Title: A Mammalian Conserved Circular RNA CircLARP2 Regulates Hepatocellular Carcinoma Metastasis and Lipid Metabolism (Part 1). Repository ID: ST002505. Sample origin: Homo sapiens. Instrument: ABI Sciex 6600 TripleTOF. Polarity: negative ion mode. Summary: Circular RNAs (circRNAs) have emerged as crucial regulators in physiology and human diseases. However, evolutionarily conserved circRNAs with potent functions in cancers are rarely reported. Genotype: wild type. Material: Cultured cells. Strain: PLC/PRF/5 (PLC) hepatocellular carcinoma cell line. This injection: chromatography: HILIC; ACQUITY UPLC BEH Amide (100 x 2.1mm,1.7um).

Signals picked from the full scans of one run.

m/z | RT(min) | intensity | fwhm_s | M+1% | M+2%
277.0179 | 0.93 | 2.2e3 | 10 | - | -
201.1145 | 0.93 | 2.1e3 | 8 | - | -
277.1470 | 0.95 | 4.8e3 | 5 | 22 | -
351.0330 | 0.95 | 3.6e3 | 18 | - | -
378.1523 | 0.95 | 2.2e3 | 6 | 24 | -
235.1343 | 0.95 | 1.5e3 | 6 | - | -
220.1467 | 0.96 | 9.9e3 | 8 | - | -
445.2208 | 0.96 | 5.9e3 | 8 | 25 | -
165.8937 | 0.96 | 2.0e3 | 23 | - | -
375.1788 | 0.96 | 2.0e3 | 9 | 30 | -
375.1024 | 0.96 | 1.8e3 | 6 | - | -
140.9867 | 0.96 | 1.7e3 | 18 | - | -
169.8489 | 0.96 | 1.2e3 | 14 | - | -
373.1011 | 0.97 | 2.1e3 | 8 | - | -
351.1310 | 0.97 | 1.6e3 | 7 | 30 | -
688.5524 | 0.97 | 1.3e3 | 18 | - | -
136.8915 | 0.97 | 1.1e3 | 17 | - | -
99.9251 | 0.98 | 4.3e3 | 71 | - | -
716.5233 | 0.98 | 3.1e3 | 39 | - | -
178.8433 | 0.98 | 3.1e3 | 14 | - | -
180.8404 | 0.98 | 3.0e3 | 16 | - | -
794.5551 | 0.98 | 1.2e3 | 5 | - | -
185.0126 | 0.99 | 1.4e3 | 21 | - | -
151.0395 | 1.00 | 1.2e3 | 37 | - | -
182.8244 | 1.01 | 5.7e3 | 15 | - | -
355.0491 | 1.01 | 5.7e3 | 10 | - | -
168.1027 | 1.01 | 2.1e3 | 9 | - | -
267.0811 | 1.01 | 1.2e3 | 6 | - | -
115.0762 | 1.02 | 2.3e3 | 9 | - | -
230.9611 | 1.02 | 1.2e3 | 10 | - | -
219.1741 | 1.05 | 2.0e3 | 34 | - | -
196.0093 | 1.07 | 1.8e3 | 13 | - | -
171.1025 | 1.08 | 7.4e3 | 25 | - | -
180.8264 | 1.08 | 2.7e3 | 8 | - | -
277.0179 | 1.08 | 2.0e3 | 12 | - | -
163.8961 | 1.08 | 1.9e3 | 22 | - | -
230.9643 | 1.08 | 1.3e3 | 14 | - | -
232.9617 | 1.08 | 1.1e3 | 20 | - | -
365.1156 | 1.08 | 1.1e3 | 22 | - | -
184.8215 | 1.10 | 2.8e3 | 12 | - | -
185.1186 | 1.10 | 1.2e3 | 28 | - | -
456.9554 | 1.13 | 3.6e3 | 12 | 23 | 8
454.9543 | 1.13 | 2.9e3 | 11 | - | -
163.0610 | 1.13 | 1.8e3 | 3 | - | -
147.0306 | 1.13 | 1.2e3 | 4 | - | -
232.9593 | 1.13 | 1.1e3 | 9 | - | -
148.0390 | 1.15 | 5.0e3 | 14 | - | -
155.0603 | 1.15 | 1.9e3 | 14 | - | -
389.2901 | 1.15 | 1.2e3 | 3 | - | -
505.0925 | 1.16 | 1.4e3 | 20 | - | -
376.0318 | 1.16 | 1.2e3 | 15 | - | -
248.9725 | 1.17 | 2.8e3 | 24 | - | -
166.0165 | 1.17 | 2.7e3 | 14 | - | -
271.2261 | 1.17 | 1.5e3 | 18 | - | -
211.0570 | 1.20 | 3.2e3 | 31 | - | -
265.1458 | 1.20 | 2.1e3 | 15 | - | -
117.9281 | 1.20 | 1.7e3 | 74 | - | -
188.1107 | 1.21 | 3.0e3 | 23 | 18 | -
200.0015 | 1.21 | 1.5e3 | 12 | - | -
820.5666 | 1.21 | 1.2e3 | 13 | - | -
250.1433 | 1.22 | 1.6e3 | 8 | - | -
177.0916 | 1.22 | 1.5e3 | 22 | - | -
391.0028 | 1.22 | 1.3e3 | 14 | - | -
187.0141 | 1.25 | 2.9e3 | 14 | - | -
888.6403 | 1.25 | 2.0e3 | 29 | - | -
433.1460 | 1.25 | 1.8e3 | 11 | - | -
158.1253 | 1.25 | 1.7e3 | 6 | - | -
163.0763 | 1.25 | 1.7e3 | 4 | - | -
411.0083 | 1.25 | 1.7e3 | 14 | 23 | -
315.2532 | 1.25 | 1.5e3 | 6 | - | -
152.0335 | 1.25 | 1.3e3 | 5 | - | -
850.6015 | 1.25 | 1.3e3 | 3 | - | -
267.0851 | 1.26 | 4.4e3 | 26 | 26 | -
85.0654 | 1.26 | 1.9e3 | 27 | - | -
163.0746 | 1.26 | 1.4e3 | 9 | - | -
888.6356 | 1.27 | 1.7e3 | 19 | - | -
183.0047 | 1.27 | 1.2e3 | 17 | - | -
722.5102 | 1.28 | 1.5e3 | 19 | - | -
159.0643 | 1.29 | 3.3e3 | 29 | - | -
149.0238 | 1.29 | 2.1e3 | 23 | - | -
128.6578 | 1.29 | 1.9e3 | 32 | - | -
791.5644 | 1.29 | 1.4e3 | 18 | - | -
376.0373 | 1.29 | 1.4e3 | 5 | - | -
147.0328 | 1.29 | 1.3e3 | 13 | - | -
744.5611 | 1.30 | 4.8e3 | 5 | - | -
297.0711 | 1.30 | 1.4e3 | 10 | - | -
772.5307 | 1.30 | 1.3e3 | 47 | - | -
166.0178 | 1.32 | 2.7e3 | 15 | - | -
131.0597 | 1.32 | 2.6e3 | 14 | - | -
155.0617 | 1.32 | 1.8e3 | 24 | - | -
273.0575 | 1.32 | 1.3e3 | 7 | - | -
183.1020 | 1.32 | 1.2e3 | 22 | - | -
87.0454 | 1.34 | 4.4e3 | 6 | - | -
146.9657 | 1.34 | 3.3e3 | 26 | - | -
774.5481 | 1.34 | 1.6e3 | 24 | - | -
114.9351 | 1.35 | 2.9e3 | 58 | - | -
109.0385 | 1.35 | 1.4e3 | 12 | - | -
717.5240 | 1.35 | 1.2e3 | 4 | - | -
248.9705 | 1.35 | 2.6e3 | 7 | - | -
505.0956 | 1.35 | 1.3e3 | 9 | - | -
263.0621 | 1.37 | 2.7e3 | 6 | 22 | -
385.2541 | 1.37 | 1.2e3 | 13 | - | -
200.0058 | 1.37 | 1.2e3 | 7 | - | -
263.0676 | 1.38 | 2.9e3 | 8 | - | -
265.1492 | 1.39 | 1.9e3 | 14 | - | -
791.5500 | 1.39 | 1.4e3 | 8 | - | -
845.6073 | 1.40 | 1.4e3 | 17 | - | -
411.0044 | 1.40 | 1.3e3 | 17 | - | -
145.0389 | 1.40 | 1.1e3 | 14 | - | -
196.0099 | 1.41 | 1.5e3 | 17 | - | -
200.0022 | 1.41 | 1.3e3 | 14 | - | -
223.0291 | 1.42 | 1.2e3 | 12 | - | -
774.5388 | 1.44 | 1.4e3 | 6 | - | -
213.0524 | 1.44 | 1.2e3 | 14 | - | -
821.5688 | 1.45 | 1.4e3 | 21 | - | -
411.0106 | 1.45 | 1.4e3 | 17 | - | -
355.0473 | 1.46 | 7.4e3 | 17 | - | -
248.9718 | 1.46 | 3.0e3 | 86 | - | -
761.5817 | 1.46 | 1.5e3 | 9 | - | -
136.0401 | 1.46 | 1.4e3 | 11 | - | -
233.1537 | 1.47 | 2.6e3 | 20 | 25 | -
816.5687 | 1.47 | 1.3e3 | 10 | - | -
408.2640 | 1.48 | 2.1e3 | 11 | - | -
137.0257 | 1.50 | 1.1e3 | 36 | - | -
438.0261 | 1.51 | 3.5e3 | 28 | - | -
847.5863 | 1.52 | 1.1e3 | 13 | 58 | -
136.0450 | 1.53 | 1.2e3 | 4 | - | -
187.1333 | 1.54 | 1.3e3 | 11 | - | -
738.5177 | 1.54 | 1.1e3 | 11 | - | -
748.5231 | 1.55 | 3.0e3 | 8 | - | -
688.5497 | 1.55 | 1.1e3 | 31 | - | -
116.0430 | 1.56 | 2.1e3 | 24 | - | -
71.0502 | 1.56 | 1.1e3 | 11 | - | -
375.0308 | 1.58 | 6.2e3 | 41 | 24 | -
158.1269 | 1.58 | 1.4e3 | 12 | - | -
134.8943 | 1.59 | 3.3e3 | 16 | - | -
356.0485 | 1.59 | 2.2e3 | 19 | - | -
172.9911 | 1.59 | 1.8e3 | 20 | - | -
391.0022 | 1.59 | 1.4e3 | 26 | - | -
332.0581 | 1.60 | 9.9e3 | 11 | - | -
356.1040 | 1.60 | 5.5e3 | 12 | - | -
192.0480 | 1.60 | 1.4e3 | 14 | - | -
183.1389 | 1.61 | 2.2e3 | 35 | - | -
761.5832 | 1.61 | 1.7e3 | 15 | - | -
227.2012 | 1.61 | 1.4e3 | 67 | - | -
219.1748 | 1.61 | 1.4e3 | 80 | - | -
107.0361 | 1.61 | 1.3e3 | 11 | - | -
171.0579 | 1.61 | 1.3e3 | 21 | - | -
802.5971 | 1.61 | 1.1e3 | 13 | - | -
122.9751 | 1.62 | 2.9e3 | 40 | - | -
170.9961 | 1.62 | 1.8e3 | 26 | - | -
183.0659 | 1.62 | 4.4e3 | 51 | 12 | -
433.2718 | 1.62 | 3.2e3 | 19 | - | -
79.9582 | 1.62 | 2.9e3 | 11 | - | -
265.1467 | 1.62 | 2.1e3 | 39 | - | -
89.0243 | 1.62 | 1.7e3 | 59 | - | -
333.0617 | 1.62 | 1.6e3 | 8 | - | -
146.0246 | 1.64 | 2.0e3 | 80 | - | -
139.0759 | 1.64 | 1.8e3 | 13 | - | -
700.5283 | 1.64 | 1.2e3 | 27 | 71 | -
334.0561 | 1.65 | 4.0e3 | 12 | 22 | -
122.0605 | 1.65 | 2.6e3 | 27 | - | -
155.0645 | 1.65 | 1.6e3 | 4 | - | -
135.0453 | 1.65 | 6.2e3 | 41 | - | -
776.5528 | 1.65 | 1.9e3 | 4 | - | -
138.0553 | 1.66 | 4.1e3 | 39 | - | -
435.2856 | 1.66 | 4.0e3 | 20 | 25 | -
211.0586 | 1.66 | 1.2e3 | 11 | - | -
328.2300 | 1.67 | 1.8e3 | 11 | - | -
341.0849 | 1.67 | 1.3e3 | 17 | - | -
119.9740 | 1.67 | 1.3e3 | 9 | - | -
357.1162 | 1.69 | 2.4e3 | 9 | - | -
151.0587 | 1.69 | 1.7e3 | 26 | - | -
256.2348 | 1.69 | 1.1e3 | 12 | - | -
143.0700 | 1.69 | 1.1e3 | 11 | - | -
148.0403 | 1.70 | 8.7e3 | 76 | - | -
199.1709 | 1.70 | 2.9e3 | 47 | - | -
149.0245 | 1.70 | 2.8e3 | 52 | - | -
157.0860 | 1.70 | 2.2e3 | 21 | - | -
152.0367 | 1.70 | 1.6e3 | 44 | - | -
283.2607 | 1.71 | 1.8e3 | 11 | - | -
421.2734 | 1.71 | 1.2e3 | 20 | - | -
130.0653 | 1.72 | 5.2e3 | 59 | - | -
250.1437 | 1.72 | 1.6e3 | 30 | 26 | -
147.0311 | 1.73 | 1.9e3 | 27 | - | -
847.6010 | 1.73 | 1.2e3 | 5 | - | -
762.5830 | 1.73 | 1.2e3 | 6 | - | -
772.5276 | 1.74 | 2.7e3 | 5 | - | -
820.5866 | 1.74 | 2.5e3 | 11 | - | -
118.0290 | 1.74 | 1.5e3 | 47 | - | -
220.1464 | 1.74 | 1.4e3 | 24 | - | -
137.0236 | 1.74 | 1.3e3 | 35 | - | -
283.2642 | 1.76 | 1.9e3 | 22 | - | -
788.5230 | 1.76 | 1.5e3 | 8 | - | -
196.0095 | 1.76 | 1.3e3 | 19 | - | -
366.1184 | 1.76 | 1.2e3 | 20 | - | -
233.1539 | 1.77 | 2.5e3 | 53 | 20 | -
714.5068 | 1.77 | 1.8e3 | 10 | 57 | -
155.0608 | 1.77 | 1.7e3 | 44 | - | -
152.0343 | 1.77 | 1.6e3 | 74 | - | -
183.0043 | 1.77 | 1.5e3 | 63 | - | -
171.0566 | 1.77 | 1.1e3 | 11 | - | -
748.5284 | 1.77 | 5.7e3 | 11 | - | -
144.0449 | 1.77 | 3.4e3 | 91 | - | -
775.5505 | 1.78 | 1.9e3 | 35 | - | -
789.5210 | 1.78 | 1.1e3 | 13 | - | -
764.5243 | 1.79 | 3.2e3 | 22 | - | -
747.5190 | 1.80 | 8.1e3 | 24 | - | -
756.5600 | 1.80 | 1.1e3 | 13 | - | -
169.0721 | 1.81 | 1.8e3 | 8 | - | -
724.5272 | 1.81 | 1.5e3 | 4 | - | -
220.1499 | 1.85 | 1.2e3 | 9 | - | -
820.5887 | 1.86 | 2.7e3 | 5 | - | -
435.2895 | 1.86 | 1.8e3 | 8 | - | -
700.5234 | 1.86 | 1.8e3 | 5 | - | -
409.2684 | 1.86 | 1.1e3 | 16 | - | -
791.5670 | 1.87 | 4.3e3 | 11 | - | -
250.1462 | 1.87 | 1.7e3 | 13 | - | -
447.1308 | 1.87 | 1.4e3 | 22 | 27 | -
796.5491 | 1.87 | 1.1e3 | 16 | - | -
264.1589 | 1.87 | 1.1e3 | 12 | - | -
774.5479 | 1.88 | 3.4e3 | 40 | - | -
772.5357 | 1.88 | 2.8e3 | 19 | - | -
777.5654 | 1.88 | 1.3e3 | 15 | - | -
218.0673 | 1.89 | 1.5e3 | 13 | - | -
805.5866 | 1.89 | 1.4e3 | 16 | - | -
723.5159 | 1.90 | 2.5e3 | 15 | - | -
750.5455 | 1.90 | 2.4e3 | 26 | 46 | -
726.5512 | 1.90 | 1.5e3 | 7 | - | -
451.2803 | 1.90 | 1.3e3 | 16 | - | -
701.5357 | 1.90 | 1.2e3 | 7 | - | -
180.0164 | 1.92 | 4.2e3 | 4 | - | -
767.5479 | 1.92 | 2.6e3 | 11 | - | -
63.9620 | 1.93 | 4.1e3 | 19 | - | -
726.5436 | 1.93 | 1.9e3 | 25 | 52 | -
847.5886 | 1.94 | 1.7e3 | 11 | - | -
864.5813 | 1.94 | 1.4e3 | 19 | - | -
179.0346 | 1.95 | 1.6e3 | 22 | - | -
848.5903 | 1.95 | 1.5e3 | 23 | - | -
724.5301 | 1.95 | 1.5e3 | 21 | - | -
111.0175 | 1.95 | 1.1e3 | 9 | - | -
187.1329 | 1.95 | 1.1e3 | 6 | - | -
840.5808 | 1.99 | 1.1e3 | 15 | - | -
771.5762 | 2.00 | 8.2e3 | 20 | - | -
788.5282 | 2.00 | 2.4e3 | 17 | 73 | -
756.5550 | 2.00 | 2.1e3 | 23 | - | -
411.2708 | 2.00 | 1.6e3 | 9 | - | -
739.5145 | 2.00 | 1.5e3 | 38 | - | -
789.5246 | 2.00 | 1.3e3 | 11 | - | -
764.5320 | 2.01 | 5.1e3 | 22 | - | -
884.5372 | 2.01 | 2.0e3 | 30 | - | -
724.5301 | 2.01 | 1.5e3 | 21 | - | -
796.5601 | 2.01 | 1.5e3 | 17 | - | -
250.1427 | 2.01 | 1.3e3 | 22 | - | -
752.5555 | 2.01 | 1.2e3 | 17 | - | -
413.2830 | 2.01 | 1.1e3 | 9 | - | -
765.5261 | 2.02 | 2.4e3 | 9 | - | -
729.5439 | 2.02 | 1.2e3 | 7 | - | -
169.0678 | 2.02 | 1.1e3 | 10 | - | -
794.5494 | 2.04 | 4.4e3 | 25 | 46 | -
846.6178 | 2.04 | 3.2e3 | 14 | - | -
802.5941 | 2.04 | 2.2e3 | 24 | 51 | -
758.5673 | 2.04 | 2.1e3 | 13 | - | -
847.5853 | 2.04 | 2.1e3 | 7 | - | -
816.5777 | 2.05 | 9.0e3 | 20 | 48 | -
792.5512 | 2.05 | 3.3e3 | 19 | - | -
700.5325 | 2.05 | 3.0e3 | 23 | - | -
776.5638 | 2.05 | 2.9e3 | 26 | 48 | -
728.5560 | 2.05 | 2.5e3 | 14 | - | -
847.5959 | 2.05 | 2.0e3 | 8 | - | -
769.5554 | 2.05 | 1.7e3 | 11 | - | -
843.5979 | 2.05 | 1.3e3 | 24 | - | -
399.2703 | 2.05 | 1.3e3 | 16 | 28 | -
730.5533 | 2.06 | 4.4e3 | 24 | 39 | -
772.5728 | 2.06 | 3.7e3 | 8 | - | -
77.0394 | 2.06 | 3.2e3 | 11 | 10 | -
793.5431 | 2.06 | 2.6e3 | 27 | - | -
880.6077 | 2.06 | 2.3e3 | 12 | 63 | 29
756.5650 | 2.06 | 1.9e3 | 9 | - | -
183.1383 | 2.06 | 1.6e3 | 52 | - | -
699.4948 | 2.06 | 1.5e3 | 15 | - | -
741.5271 | 2.06 | 1.4e3 | 26 | - | -
763.5182 | 2.06 | 1.4e3 | 26 | - | -
210.0865 | 2.06 | 1.2e3 | 8 | - | -
385.2526 | 2.07 | 5.6e3 | 15 | 28 | -
760.5149 | 2.07 | 1.3e3 | 8 | - | -
906.6256 | 2.07 | 1.3e3 | 7 | 59 | -
265.0494 | 2.09 | 1.5e3 | 10 | 23 | -
203.0321 | 2.09 | 1.5e3 | 23 | - | -
673.4967 | 2.10 | 1.3e3 | 16 | - | -
792.5656 | 2.11 | 3.6e3 | 9 | - | -
173.1177 | 2.11 | 3.2e3 | 22 | - | -
128.0500 | 2.11 | 2.9e3 | 33 | - | -
887.5657 | 2.11 | 2.2e3 | 51 | 48 | -
805.5944 | 2.11 | 1.8e3 | 8 | - | -
340.2854 | 2.11 | 1.6e3 | 12 | - | -
852.5823 | 2.11 | 1.4e3 | 9 | - | -
673.4840 | 2.11 | 1.2e3 | 10 | - | -
703.5497 | 2.11 | 1.2e3 | 21 | - | -
340.2812 | 2.12 | 1.6e3 | 6 | - | -
715.5115 | 2.13 | 2.3e3 | 23 | - | -
762.5322 | 2.13 | 2.3e3 | 7 | - | -
435.2894 | 2.13 | 1.4e3 | 12 | - | -
250.0546 | 2.13 | 1.3e3 | 28 | - | -
764.5406 | 2.15 | 5.4e3 | 12 | - | -
883.5384 | 2.15 | 3.6e3 | 48 | - | -
762.5185 | 2.15 | 2.6e3 | 27 | - | -
728.5373 | 2.15 | 1.9e3 | 8 | - | -
234.0625 | 2.15 | 1.6e3 | 13 | - | -
689.5014 | 2.15 | 1.3e3 | 22 | - | -
169.0991 | 2.15 | 1.2e3 | 10 | - | -
687.5447 | 2.16 | 4.3e3 | 41 | - | -
690.5092 | 2.16 | 3.0e3 | 13 | - | -
94.9801 | 2.16 | 2.8e3 | 22 | - | -
228.1606 | 2.16 | 1.7e3 | 9 | - | -
250.1460 | 2.16 | 1.3e3 | 15 | - | -
885.5517 | 2.17 | 5.3e3 | 48 | 46 | -
87.0086 | 2.17 | 4.0e3 | 17 | - | -
772.5813 | 2.17 | 2.8e3 | 7 | - | -
450.0967 | 2.18 | 2.2e3 | 17 | 23 | -
418.0691 | 2.19 | 3.4e3 | 11 | 20 | -
415.0936 | 2.19 | 1.5e3 | 6 | 27 | -
729.5407 | 2.19 | 1.1e3 | 5 | - | -
289.1015 | 2.21 | 3.1e3 | 14 | 26 | 19
886.5562 | 2.21 | 2.9e3 | 48 | - | -
761.5818 | 2.21 | 2.6e3 | 29 | - | -
409.2722 | 2.21 | 1.9e3 | 10 | 24 | -
113.0240 | 2.21 | 1.2e3 | 12 | - | -
123.9009 | 2.21 | 1.1e3 | 28 | - | -
171.0562 | 2.22 | 1.5e3 | 42 | - | -
270.2095 | 2.22 | 1.1e3 | 7 | - | -
180.0177 | 2.26 | 2.5e3 | 14 | - | -
580.3628 | 2.26 | 1.2e3 | 29 | 33 | -
830.6060 | 2.26 | 1.1e3 | 9 | - | -
876.6147 | 2.27 | 3.3e3 | 6 | 47 | -
76.9697 | 2.27 | 3.1e3 | 46 | - | -
874.6007 | 2.27 | 2.4e3 | 4 | 53 | -
848.5853 | 2.28 | 5.4e3 | 5 | 50 | -
800.5624 | 2.28 | 2.8e3 | 4 | 65 | -
506.3239 | 2.28 | 1.7e3 | 21 | - | -
225.1129 | 2.28 | 1.4e3 | 15 | - | -
859.5363 | 2.29 | 1.9e3 | 38 | 51 | -
850.5957 | 2.31 | 5.8e3 | 5 | 56 | -
852.6077 | 2.31 | 3.7e3 | 6 | 47 | -
824.5810 | 2.31 | 3.5e3 | 6 | 54 | -
890.5934 | 2.31 | 3.1e3 | 4 | 50 | -
892.6078 | 2.31 | 2.8e3 | 4 | 41 | -
878.6284 | 2.31 | 1.9e3 | 6 | - | -
857.5231 | 2.31 | 1.8e3 | 28 | 50 | -
284.2213 | 2.31 | 1.4e3 | 7 | - | -
864.5751 | 2.32 | 5.9e3 | 5 | 65 | -
778.5738 | 2.32 | 4.6e3 | 7 | 43 | -
866.5906 | 2.32 | 4.5e3 | 5 | 52 | -
868.6077 | 2.32 | 3.0e3 | 6 | 56 | -
854.6176 | 2.32 | 1.6e3 | 3 | - | -
894.6199 | 2.32 | 1.5e3 | 5 | - | -
862.5571 | 2.32 | 1.5e3 | 32 | 42 | -
834.5271 | 2.32 | 1.2e3 | 16 | - | -
752.5566 | 2.33 | 5.8e3 | 6 | 42 | -
826.5984 | 2.33 | 3.6e3 | 5 | 52 | 90
800.5708 | 2.33 | 2.7e3 | 5 | 61 | -
870.6204 | 2.33 | 2.2e3 | 6 | 63 | -
831.4949 | 2.33 | 2.1e3 | 7 | 57 | -
755.5785 | 2.33 | 1.9e3 | 7 | - | -
780.5892 | 2.33 | 1.8e3 | 4 | - | -
833.5109 | 2.33 | 1.6e3 | 7 | - | -
728.5583 | 2.34 | 8.4e3 | 4 | - | -
760.5281 | 2.34 | 6.2e3 | 7 | - | -
840.5770 | 2.34 | 5.0e3 | 6 | 50 | -
159.0644 | 2.34 | 4.9e3 | 68 | - | -
327.2307 | 2.34 | 3.2e3 | 7 | 30 | 24
872.6416 | 2.34 | 2.9e3 | 5 | 60 | -
796.5835 | 2.34 | 2.8e3 | 6 | 47 | -
838.5578 | 2.34 | 1.5e3 | 4 | 54 | -
858.6257 | 2.34 | 1.4e3 | 5 | 57 | -
155.0592 | 2.34 | 1.2e3 | 20 | - | -
842.5956 | 2.35 | 8.9e3 | 6 | 40 | -
802.5937 | 2.35 | 7.3e3 | 6 | - | -
798.6074 | 2.35 | 3.1e3 | 7 | 56 | -
830.5970 | 2.36 | 5.2e3 | 6 | 52 | -
732.5009 | 2.36 | 2.6e3 | 4 | 51 | 64
784.5852 | 2.36 | 2.0e3 | 7 | - | -
155.0618 | 2.36 | 1.3e3 | 8 | - | -
303.2360 | 2.36 | 1.2e3 | 6 | - | -
690.4346 | 2.36 | 1.2e3 | 5 | 45 | -
758.5674 | 2.38 | 4.0e3 | 8 | - | -
832.6084 | 2.38 | 3.4e3 | 8 | 50 | 31
436.2826 | 2.38 | 2.2e3 | 13 | - | -
786.5115 | 2.38 | 1.9e3 | 7 | - | -
821.5714 | 2.39 | 7.8e3 | 8 | 45 | 14
281.2467 | 2.39 | 2.4e3 | 5 | 20 | -
814.5566 | 2.39 | 1.9e3 | 5 | 55 | -
256.0925 | 2.39 | 1.8e3 | 13 | - | -
199.1723 | 2.39 | 1.5e3 | 8 | - | -
794.5501 | 2.40 | 6.0e3 | 7 | 54 | -
777.5689 | 2.40 | 4.7e3 | 5 | - | -
301.1588 | 2.40 | 3.3e3 | 13 | 21 | -
795.5688 | 2.40 | 2.5e3 | 9 | - | -
861.5517 | 2.40 | 1.9e3 | 39 | - | -
524.2814 | 2.40 | 1.9e3 | 16 | - | -
